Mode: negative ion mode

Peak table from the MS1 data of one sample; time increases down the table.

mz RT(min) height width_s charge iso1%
1058.204 4.90 1.8e1 3 - -
1092.114 4.90 1.7e1 4 - -
372.049 4.90 1.4e1 5 - -
231.930 4.90 1.2e1 3 - -
117.926 4.90 1.0e1 5 - -
1474.138 4.90 9.1e0 3 - -
665.131 4.91 5.7e1 5 1 43
800.095 4.91 4.9e1 4 - -
562.131 4.91 4.1e1 6 - -
831.978 4.91 3.9e1 6 - -
1041.190 4.91 3.4e1 4 1 62
479.996 4.91 2.7e1 7 - -
206.088 4.91 2.0e1 2 - -
121.028 4.91 1.8e1 5 - -
752.071 4.91 9.1e0 4 - -
484.993 4.92 5.7e1 6 - -
338.060 4.92 4.7e1 4 - -
780.039 4.92 3.8e1 4 - -
342.112 4.92 3.0e1 8 - -
699.113 4.92 2.7e1 6 - -
1124.052 4.92 1.5e1 3 - -
524.992 4.92 1.4e1 6 - -
766.027 4.93 4.1e1 9 - -
351.015 4.93 3.9e1 6 - -
614.034 4.93 8.4e0 3 - -
467.155 4.95 2.4e1 4 - -
727.089 4.95 1.1e1 5 - -
102.948 4.95 1.1e1 3 - -
307.168 4.96 2.5e1 6 - -
533.161 4.96 5.8e1 4 - -
180.077 4.96 1.5e1 3 - -
386.973 4.96 1.4e1 5 - -
499.908 4.97 3.0e1 5 - -
819.229 4.97 2.8e1 4 - -
1125.035 4.97 2.6e1 5 - -
799.002 4.97 1.6e1 3 - -
420.980 4.98 3.6e1 5 - -
134.017 4.98 2.4e1 5 - -
767.014 4.98 1.8e1 5 - -
135.042 4.98 1.7e1 4 - -
755.053 4.98 1.4e1 4 - -
116.006 4.98 1.2e1 3 - -
203.934 4.98 6.7e0 3 - -
392.977 4.99 6.8e1 4 - -
187.941 4.99 4.8e1 3 - -
231.931 4.99 3.3e1 5 - -
143.951 5.00 3.9e1 5 - -
163.036 5.00 3.6e1 4 - -
561.117 5.00 3.5e1 4 - -
549.120 5.00 1.4e1 3 - -
753.205 5.00 1.4e1 3 - -
787.000 5.00 1.3e1 7 - -
503.910 5.00 1.1e1 4 - -
539.219 5.01 2.3e1 4 - -
168.836 5.02 1.3e1 3 - -
498.070 5.02 9.1e0 3 - -
539.331 5.02 8.1e0 5 - -
117.924 5.03 9.1e0 4 - -
103.917 5.03 9.1e0 5 - -
351.164 5.04 6.1e0 5 - -
183.015 5.05 1.9e1 18 - -
807.292 5.05 1.4e1 4 - -
753.224 5.05 1.3e1 4 - -
102.945 5.06 1.4e1 3 - -
563.162 5.06 1.3e1 4 - -
519.184 5.07 4.3e1 5 - -
555.167 5.07 1.3e1 3 - -
179.061 5.07 1.2e1 4 - -
174.872 5.07 1.1e1 4 - -
145.936 5.07 6.1e0 3 - -
483.984 5.08 1.5e1 5 - -
119.049 5.10 2.9e1 4 - -
125.874 5.10 1.1e1 5 - -
207.030 5.11 3.9e1 5 - -
447.140 5.11 1.2e1 3 - -
174.827 5.11 6.6e0 5 - -
791.283 5.12 1.3e1 4 - -
162.979 5.12 1.1e1 3 - -
516.018 5.12 1.1e1 3 - -
146.935 5.12 1.2e1 6 - -
115.004 5.12 1.1e1 5 - -
163.040 5.12 1.1e1 5 - -
518.128 5.12 7.1e0 3 - -
508.097 5.13 2.4e1 5 - -
701.083 5.13 1.4e1 2 - -
134.867 5.14 1.2e1 3 - -
100.931 5.14 7.9e0 5 - -
112.991 5.14 7.1e0 5 - -
678.137 5.15 4.1e1 5 - -
514.112 5.16 2.8e1 4 - -
535.313 5.16 2.0e1 11 - -
665.154 5.16 1.0e1 3 - -
445.115 5.16 1.0e1 4 - -
162.833 5.16 7.1e0 3 - -
208.037 5.17 7.1e0 3 - -
372.053 5.18 1.0e1 5 - -
401.114 5.19 8.6e0 4 - -
103.923 5.19 7.6e0 3 - -
415.196 5.20 1.0e1 4 - -
353.108 5.21 1.8e1 3 - -
537.322 5.21 1.6e1 7 - -
146.938 5.21 1.3e1 4 - -
206.969 5.22 1.2e1 5 - -
341.102 5.22 9.1e0 6 - -
102.948 5.23 2.1e1 11 - -
170.834 5.25 3.3e1 10 - -
677.942 5.25 2.8e1 7 - -
530.063 5.25 1.6e1 2 - -
414.086 5.26 4.9e1 5 - -
504.061 5.26 4.6e1 2 - -
152.895 5.26 4.3e1 4 - -
570.011 5.26 1.9e1 4 - -
706.931 5.26 1.1e1 3 - -
967.122 5.26 9.5e0 3 - -
248.847 5.27 5.8e1 4 - -
1140.243 5.27 4.8e1 4 - -
1446.233 5.27 4.7e1 3 - -
1016.057 5.27 2.8e1 4 - -
552.973 5.27 2.5e1 4 - -
430.080 5.27 2.3e1 4 - -
846.253 5.27 2.1e1 3 - -
210.900 5.27 1.4e1 5 - -
817.033 5.27 7.1e0 5 - -
575.988 5.27 6.1e0 4 - -
564.000 5.28 5.9e1 4 - -
559.995 5.28 5.6e1 3 - -
970.243 5.28 5.3e1 4 - -
994.102 5.28 4.3e1 5 1 68
987.099 5.28 4.2e1 4 - -
290.984 5.28 3.8e1 3 - -
559.015 5.28 3.4e1 4 - -
1027.095 5.28 3.0e1 3 - -
435.043 5.28 2.8e1 4 - -
259.014 5.28 2.7e1 4 - -
1076.117 5.28 1.8e1 3 - -
1448.220 5.28 1.5e1 3 - -
587.973 5.28 1.1e1 5 - -
1040.047 5.28 9.1e0 4 - -
557.012 5.29 4.5e1 5 - -
532.058 5.29 4.4e1 6 - -
994.118 5.29 3.3e1 4 - -
816.042 5.29 3.1e1 2 - -
172.831 5.29 2.9e1 7 - -
985.110 5.29 2.6e1 3 - -
430.089 5.29 2.0e1 3 - -
730.048 5.29 1.8e1 11 - -
518.006 5.29 4.7e1 7 - -
687.962 5.29 1.3e1 5 - -
998.174 5.29 1.2e1 3 - -
481.082 5.30 3.3e1 3 - -
678.134 5.31 2.8e1 5 - -
162.981 5.34 6.1e0 6 - -
821.321 5.34 6.2e1 4 1 66
102.948 5.34 2.5e1 19 - -
781.280 5.34 2.0e1 5 - -
797.285 5.34 1.7e1 4 - -
782.317 5.34 1.3e1 5 - -
875.247 5.35 1.4e1 4 - -
778.317 5.35 9.1e0 5 - -
117.927 5.36 9.1e0 10 - -
837.316 5.38 3.8e1 4 - -
100.932 5.38 1.3e1 8 - -
127.870 5.38 1.2e1 4 - -
197.807 5.38 8.3e0 2 - -
795.306 5.39 1.7e1 5 - -
125.876 5.39 1.2e1 7 - -
761.249 5.40 1.1e1 5 - -
561.007 5.40 6.1e0 4 - -
179.108 5.40 3.1e1 4 - -
428.112 5.40 1.4e1 3 - -
136.871 5.40 1.0e1 5 - -
532.074 5.40 6.1e0 4 - -
173.866 5.41 9.1e0 5 - -
172.832 5.42 2.3e1 9 - -
691.081 5.43 4.5e1 3 - -
736.095 5.43 3.9e1 6 - -
223.069 5.43 3.9e1 4 - -
419.090 5.43 2.1e1 6 - -
708.096 5.43 1.8e1 4 - -
372.049 5.43 1.1e1 4 - -
574.184 5.43 7.3e0 4 - -
222.047 5.43 6.1e0 4 - -
678.146 5.44 1.3e1 4 - -
730.056 5.45 1.7e1 9 - -
134.870 5.45 1.1e1 8 - -
690.084 5.46 4.1e1 3 - -
693.093 5.46 1.3e1 4 - -
159.885 5.47 7.1e0 7 - -
229.021 5.47 6.1e0 3 - -
170.833 5.48 2.4e1 6 - -
681.366 5.49 2.8e1 5 - -
133.014 5.51 1.0e1 3 - -
162.836 5.52 9.1e0 5 - -
125.095 5.53 7.1e0 5 - -
125.874 5.54 2.3e1 6 - -
103.922 5.54 1.0e1 6 - -
134.987 5.55 8.1e0 4 - -
535.306 5.56 3.4e1 7 - -
173.872 5.56 1.6e1 3 - -
174.829 5.56 1.2e1 3 - -
178.865 5.56 8.8e0 5 - -
122.896 5.56 7.8e0 8 - -
127.870 5.56 1.4e1 7 - -
115.922 5.56 1.4e1 18 - -
123.901 5.56 9.1e0 10 - -
223.057 5.57 1.5e1 3 - -
103.917 5.57 1.0e1 5 - -
174.879 5.58 9.1e0 7 - -
463.089 5.59 1.3e1 3 - -
160.843 5.59 1.2e1 4 - -
188.895 5.60 6.1e0 4 - -
117.929 5.61 1.5e1 10 - -
427.101 5.61 1.2e1 5 - -
101.946 5.61 9.1e0 5 - -
172.833 5.61 1.7e1 3 - -
593.161 5.61 1.7e1 3 - -
451.090 5.62 6.1e0 5 - -
162.841 5.63 1.6e1 13 - -
127.868 5.63 1.3e1 6 - -
103.922 5.66 1.3e1 3 - -
118.990 5.66 9.1e0 4 - -
133.014 5.66 8.5e0 4 - -
102.952 5.67 2.2e1 7 - -
170.832 5.67 2.2e1 4 - -
125.871 5.68 1.9e1 11 - -
543.168 5.70 2.5e1 5 - -
145.939 5.70 7.5e0 2 - -
170.835 5.71 2.5e1 6 - -
125.898 5.71 7.9e0 6 - -
680.086 5.71 6.1e0 4 - -
521.334 5.72 2.7e1 5 - -
494.100 5.72 2.8e1 6 - -
677.140 5.72 2.2e1 5 - -
103.917 5.72 1.5e1 3 - -
134.869 5.72 1.3e1 3 - -
161.871 5.72 6.2e0 5 - -
217.864 5.73 9.1e0 3 - -
116.928 5.74 6.4e1 57 - -
593.168 5.74 5.0e1 6 - -
223.064 5.74 3.2e1 3 - -
168.837 5.74 2.0e1 7 - -
663.256 5.74 1.5e1 5 - -
462.090 5.75 4.4e1 5 - -
736.108 5.76 3.9e1 5 - -
101.942 5.78 8.6e0 4 - -
134.890 5.78 7.1e0 5 - -
745.295 5.78 1.9e1 5 - -
746.320 5.78 1.6e1 3 - -
174.877 5.78 9.1e0 4 - -
133.009 5.80 1.1e1 7 - -
127.867 5.80 1.0e1 6 - -
137.009 5.81 4.5e1 31 - -
809.305 5.82 1.9e1 5 - -
145.930 5.82 1.1e1 6 - -
557.301 5.82 7.1e0 5 - -
174.829 5.83 1.3e1 7 - -
173.872 5.83 1.0e1 6 - -
170.836 5.83 2.4e1 7 - -
141.867 5.84 8.1e0 4 - -
129.872 5.84 6.1e0 5 - -
466.101 5.85 4.5e1 3 - -
170.832 5.87 2.8e1 6 - -
100.928 5.87 1.1e1 5 - -
162.978 5.87 8.0e0 5 - -
183.016 5.89 1.4e1 4 - -
182.855 5.89 7.1e0 5 - -
100.932 5.90 1.0e1 3 - -
134.870 5.90 8.2e0 5 - -
521.333 5.92 2.9e1 4 - -
519.316 5.93 5.7e1 4 - -
835.337 5.94 2.1e1 5 - -
336.043 5.95 2.9e1 7 - -
573.277 5.95 2.2e1 7 - -
615.969 5.96 4.9e1 6 - -
532.024 5.96 3.7e1 3 - -
548.053 5.96 3.5e1 4 - -
691.953 5.96 3.4e1 7 - -
701.963 5.96 1.4e1 4 - -
993.179 5.97 6.1e1 4 - -
573.033 5.97 4.7e1 8 - -
172.830 5.97 3.4e1 3 - -
259.010 5.97 3.4e1 6 - -
1502.244 5.97 3.3e1 4 - -
462.092 5.97 3.2e1 8 - -
1493.246 5.97 3.2e1 4 - -
984.266 5.97 2.8e1 6 - -
617.269 5.97 2.4e1 4 - -
1025.128 5.97 2.2e1 5 - -
560.064 5.97 1.9e1 8 - -
846.082 5.97 1.4e1 5 - -
1107.033 5.97 1.3e1 5 - -
1051.125 5.98 5.8e1 2 - -
926.181 5.98 5.6e1 6 - -
1022.139 5.98 5.6e1 4 - -
521.020 5.98 5.3e1 6 - -
444.101 5.98 5.0e1 4 - -
1492.262 5.98 3.9e1 4 - -
1095.372 5.98 3.5e1 3 - -
1456.299 5.98 3.1e1 6 1 52
1045.111 5.98 2.7e1 3 - -
1502.284 5.98 2.2e1 4 - -
186.860 5.98 1.9e1 9 - -
274.989 5.98 1.7e1 4 - -
1031.122 5.98 1.6e1 4 - -
311.930 5.98 1.6e1 6 - -
1022.127 5.99 5.9e1 4 1 54
1454.314 5.99 5.6e1 2 - -
1004.147 5.99 5.2e1 3 - -
969.216 5.99 5.2e1 6 - -
1055.113 5.99 4.8e1 5 - -
523.014 5.99 4.6e1 5 - -
1000.273 5.99 4.1e1 4 - -
1490.259 5.99 3.8e1 4 - -
1104.099 5.99 3.5e1 5 - -
1043.110 5.99 3.2e1 4 - -
1013.150 5.99 3.2e1 6 - -
1054.129 5.99 3.1e1 4 - -
1499.267 5.99 3.0e1 4 1 110
1059.092 5.99 2.7e1 6 - -
971.231 5.99 2.6e1 6 - -
234.101 5.99 2.5e1 4 - -
1497.301 5.99 2.4e1 4 - -
179.881 5.99 2.3e1 4 - -
477.662 5.99 1.8e1 3 - -
160.842 5.99 1.6e1 7 - -
381.552 5.99 1.5e1 5 - -
643.006 5.99 1.3e1 7 - -
428.105 6.00 6.6e1 9 - -
546.070 6.00 5.6e1 9 - -
1494.272 6.00 5.1e1 4 - -
495.111 6.00 4.5e1 4 - -
172.835 6.00 3.6e1 3 - -
1013.130 6.00 3.4e1 6 - -
626.983 6.00 3.4e1 6 - -
168.838 6.00 3.1e1 6 - -
395.970 6.00 2.8e1 6 - -
927.167 6.00 2.4e1 5 - -
1033.176 6.00 2.3e1 3 - -
995.160 6.00 2.2e1 3 - -
586.033 6.00 1.9e1 6 - -
1507.241 6.00 1.8e1 6 - -
540.026 6.00 1.7e1 7 - -
184.868 6.00 1.6e1 7 - -
314.065 6.00 1.6e1 4 - -
1044.123 6.00 3.7e1 3 - -
174.826 6.00 1.7e1 4 - -
581.002 6.00 1.4e1 4 - -
605.990 6.00 1.0e1 4 - -
152.895 6.01 3.7e1 7 - -
476.427 6.01 3.4e1 3 - -
1019.128 6.01 3.4e1 2 - -
614.976 6.01 2.8e1 2 - -
1077.060 6.01 2.1e1 3 - -
674.964 6.01 1.0e1 4 - -
565.001 6.02 3.9e1 6 - -
602.976 6.02 3.5e1 4 - -
449.067 6.02 3.0e1 4 - -
549.035 6.02 2.1e1 6 - -
533.023 6.02 1.5e1 5 - -
478.288 6.02 1.1e1 5 - -
571.029 6.03 5.3e1 8 - -
532.028 6.03 4.9e1 6 - -
170.834 6.03 4.2e1 20 - -
572.051 6.03 3.7e1 5 - -
538.031 6.03 3.1e1 3 - -
115.920 6.03 2.4e1 10 - -
162.841 6.03 1.0e1 6 - -
625.008 6.04 1.6e1 6 - -
477.478 6.04 1.4e1 3 - -
534.034 6.05 3.3e1 8 - -
719.970 6.05 1.1e1 4 - -
195.803 6.05 8.6e0 2 - -
565.990 6.06 1.2e1 3 - -
479.672 6.06 1.2e1 4 - -
197.810 6.06 7.3e0 3 - -
591.019 6.07 4.4e1 7 - -
592.180 6.08 1.6e1 6 - -
183.013 6.11 1.5e1 7 - -
103.924 6.11 1.3e1 4 - -
136.877 6.11 1.1e1 5 - -
521.327 6.15 2.7e1 9 - -
103.913 6.15 6.5e0 5 - -
519.312 6.16 4.1e1 9 1 30
160.846 6.16 1.3e1 6 - -
115.921 6.16 1.6e1 6 - -
122.894 6.17 7.1e0 4 - -
619.321 6.19 9.1e0 4 - -
462.090 6.21 6.1e0 5 - -
821.326 6.22 2.5e1 6 - -
160.842 6.22 1.8e1 5 - -
523.330 6.22 1.1e1 5 - -
174.879 6.22 8.1e0 4 - -
607.372 6.22 7.1e0 5 - -
501.310 6.22 7.1e0 4 - -
123.906 6.23 7.1e0 5 - -
125.874 6.24 2.9e1 7 - -
117.929 6.24 1.3e1 11 - -
206.977 6.24 1.1e1 3 - -
134.988 6.25 7.5e0 8 - -
114.944 6.25 7.1e0 4 - -
